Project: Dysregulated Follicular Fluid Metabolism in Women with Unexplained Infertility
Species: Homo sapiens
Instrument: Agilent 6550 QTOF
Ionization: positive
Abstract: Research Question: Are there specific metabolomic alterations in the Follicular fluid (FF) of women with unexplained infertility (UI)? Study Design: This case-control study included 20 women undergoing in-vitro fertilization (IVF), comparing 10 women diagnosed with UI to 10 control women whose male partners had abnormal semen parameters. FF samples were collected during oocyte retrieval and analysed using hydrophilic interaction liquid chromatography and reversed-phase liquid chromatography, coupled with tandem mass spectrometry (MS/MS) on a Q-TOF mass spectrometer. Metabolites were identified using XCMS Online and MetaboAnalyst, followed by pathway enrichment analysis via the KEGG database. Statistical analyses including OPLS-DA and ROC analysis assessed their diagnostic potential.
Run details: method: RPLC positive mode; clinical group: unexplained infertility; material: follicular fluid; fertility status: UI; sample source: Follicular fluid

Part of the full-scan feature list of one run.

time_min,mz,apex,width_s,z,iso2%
0.17,165.090,7.9e2,53,-,-
0.17,146.061,6.8e2,6,-,-
0.17,238.056,5.7e2,16,-,-
0.21,183.011,3.9e2,10,-,-
0.21,165.064,3.6e2,5,-,-
0.21,326.292,2.5e2,12,-,-
0.22,162.054,6.7e2,12,-,-
0.24,231.083,5.8e2,38,-,-
0.24,238.061,4.7e2,15,-,-
0.24,120.101,4.3e2,13,-,-
0.24,196.863,3.6e2,9,-,-
0.26,205.085,3.6e2,16,-,-
0.30,253.105,3.1e2,12,-,-
0.35,166.049,5.5e2,49,-,-
0.35,215.124,4.6e2,6,-,-
0.35,534.576,3.2e2,8,-,-
0.37,125.069,7.9e2,42,-,-
0.37,261.130,6.5e2,31,-,-
0.37,209.153,4.4e2,5,-,-
0.37,420.657,3.5e2,12,-,-
0.37,212.071,3.2e2,13,-,-
0.37,218.022,3.0e2,14,-,-
0.38,165.058,5.1e2,19,-,-
0.38,197.078,4.6e2,19,-,-
0.38,176.103,4.4e2,12,-,-
0.38,392.950,3.8e2,17,-,-
0.40,125.096,7.8e2,8,-,-
0.40,161.059,5.5e2,9,-,-
0.42,207.100,6.1e2,48,-,-
0.42,227.075,4.9e2,24,-,-
0.42,360.702,4.4e2,36,-,-
0.42,203.080,4.2e2,10,-,-
0.42,418.659,3.9e2,13,-,-
0.42,594.530,3.7e2,21,-,-
0.42,236.065,3.0e2,8,-,-
0.43,188.069,4.5e2,24,-,-
0.43,253.144,3.6e2,18,-,-
0.43,101.059,3.5e2,19,-,-
0.45,173.057,4.1e2,25,-,-
0.45,190.935,3.8e2,8,-,-
